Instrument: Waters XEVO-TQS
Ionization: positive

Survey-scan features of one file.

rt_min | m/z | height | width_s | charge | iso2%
7.96 | 623.131 | 6.6e6 | 25 | - | -
7.96 | 667.168 | 6.1e6 | 25 | - | -
8.02 | 666.656 | 9.4e6 | 389 | - | -
8.02 | 562.193 | 8.7e6 | 215 | - | -
8.02 | 474.242 | 7.4e6 | 35 | - | -
8.02 | 326.241 | 5.9e6 | 35 | - | -
8.02 | 564.434 | 5.9e6 | 19 | - | -
8.02 | 496.454 | 5.8e6 | 35 | - | -
8.02 | 754.987 | 4.8e6 | 19 | - | -
8.07 | 474.498 | 7.6e6 | 22 | - | -
8.07 | 628.635 | 6.9e6 | 82 | - | -
8.07 | 666.976 | 6.3e6 | 22 | - | -
8.12 | 578.836 | 7.1e6 | 32 | - | -
8.12 | 430.265 | 6.5e6 | 25 | - | -
8.17 | 564.050 | 6.8e6 | 89 | - | -
8.17 | 623.002 | 6.7e6 | 61 | - | -
8.23 | 606.616 | 7.8e6 | 38 | - | -
8.23 | 584.661 | 7.1e6 | 197 | - | -
8.23 | 534.733 | 6.8e6 | 114 | - | -
8.23 | 608.344 | 6.1e6 | 70 | - | -
8.28 | 118.305 | 1.9e7 | 294 | - | -
8.28 | 754.730 | 6.7e6 | 76 | - | -
8.28 | 579.092 | 6.4e6 | 66 | - | -
8.33 | 798.639 | 7.6e6 | 158 | - | -
8.33 | 388.208 | 7.1e6 | 19 | - | -
8.33 | 459.775 | 6.4e6 | 19 | - | -
8.33 | 474.178 | 6.0e6 | 22 | - | -
8.33 | 842.291 | 5.6e6 | 19 | - | -
8.38 | 753.834 | 1.1e7 | 608 | - | -
8.38 | 118.433 | 8.2e6 | 127 | - | -
8.38 | 402.611 | 8.1e6 | 19 | - | -
8.38 | 623.259 | 7.3e6 | 87 | - | -
8.38 | 563.922 | 7.2e6 | 96 | - | -
8.38 | 608.216 | 7.0e6 | 109 | - | -
8.38 | 520.010 | 5.5e6 | 25 | - | -
8.44 | 665.696 | 1.0e7 | 266 | - | -
8.44 | 667.104 | 7.5e6 | 86 | - | -
8.44 | 628.379 | 7.2e6 | 63 | - | -
8.44 | 628.187 | 6.6e6 | 60 | - | -
8.44 | 579.284 | 6.2e6 | 68 | - | -
8.44 | 667.232 | 6.0e6 | 44 | - | -
8.44 | 628.123 | 6.0e6 | 66 | - | -
8.44 | 650.334 | 5.4e6 | 28 | - | -
8.49 | 118.369 | 1.4e7 | 111 | - | -
8.49 | 622.746 | 8.9e6 | 212 | - | -
8.49 | 666.720 | 8.0e6 | 152 | - | -
8.49 | 564.242 | 7.9e6 | 105 | - | -
8.49 | 564.178 | 7.6e6 | 171 | - | -
8.49 | 665.632 | 6.8e6 | 67 | - | -
8.49 | 474.114 | 6.3e6 | 36 | - | -
8.49 | 606.552 | 6.1e6 | 19 | - | -
8.54 | 622.875 | 8.2e6 | 98 | - | -
8.54 | 608.088 | 8.0e6 | 55 | - | -
8.54 | 490.629 | 7.7e6 | 152 | - | -
8.54 | 534.861 | 7.6e6 | 55 | - | -
8.54 | 667.424 | 5.9e6 | 36 | - | -
8.60 | 754.474 | 1.0e7 | 427 | - | -
8.60 | 621.658 | 1.0e7 | 307 | - | -
8.60 | 623.194 | 7.9e6 | 52 | - | -
8.60 | 754.666 | 7.8e6 | 130 | - | -
8.60 | 564.370 | 7.7e6 | 64 | - | -
8.60 | 606.488 | 7.4e6 | 25 | - | -
8.60 | 606.296 | 7.3e6 | 64 | - | -
8.60 | 607.832 | 6.8e6 | 19 | - | -
8.60 | 608.152 | 6.8e6 | 96 | - | -
8.60 | 667.040 | 6.4e6 | 63 | - | -
8.60 | 564.498 | 6.1e6 | 16 | - | -
8.65 | 117.921 | 2.1e7 | 298 | - | -
8.65 | 753.898 | 1.3e7 | 516 | - | -
8.65 | 117.665 | 1.0e7 | 279 | - | -
8.65 | 753.706 | 8.8e6 | 133 | - | -
8.65 | 754.602 | 8.4e6 | 146 | - | -
8.65 | 608.408 | 7.2e6 | 32 | - | -
8.65 | 540.046 | 7.0e6 | 114 | - | -
8.65 | 752.426 | 6.8e6 | 127 | - | -
8.65 | 584.085 | 6.8e6 | 54 | - | -
8.65 | 652.190 | 6.6e6 | 33 | - | -
8.65 | 535.181 | 6.6e6 | 41 | - | -
8.65 | 534.925 | 6.5e6 | 45 | - | -
8.65 | 842.163 | 6.4e6 | 44 | - | -
8.65 | 520.202 | 6.2e6 | 42 | - | -
8.65 | 755.179 | 6.0e6 | 39 | - | -
8.65 | 607.896 | 5.8e6 | 36 | - | -
8.65 | 535.309 | 5.5e6 | 39 | - | -
8.70 | 149.996 | 2.6e7 | 82 | - | -
8.70 | 798.191 | 1.2e7 | 272 | - | -
8.70 | 754.538 | 1.1e7 | 228 | - | -
8.70 | 798.383 | 1.1e7 | 500 | - | -
8.70 | 753.770 | 9.3e6 | 421 | - | -
8.70 | 564.306 | 7.6e6 | 127 | - | -
8.70 | 628.251 | 7.6e6 | 26 | - | -
8.70 | 540.110 | 7.1e6 | 187 | - | -
8.70 | 562.578 | 7.0e6 | 118 | - | -
8.70 | 623.387 | 6.8e6 | 58 | - | -
8.75 | 150.189 | 2.5e7 | 79 | - | -
8.75 | 149.932 | 2.4e7 | 98 | - | -
8.75 | 347.943 | 2.4e7 | 13 | - | -
8.75 | 347.879 | 2.4e7 | 13 | - | -
8.75 | 348.135 | 2.3e7 | 13 | - | -
8.75 | 347.815 | 2.2e7 | 13 | - | -
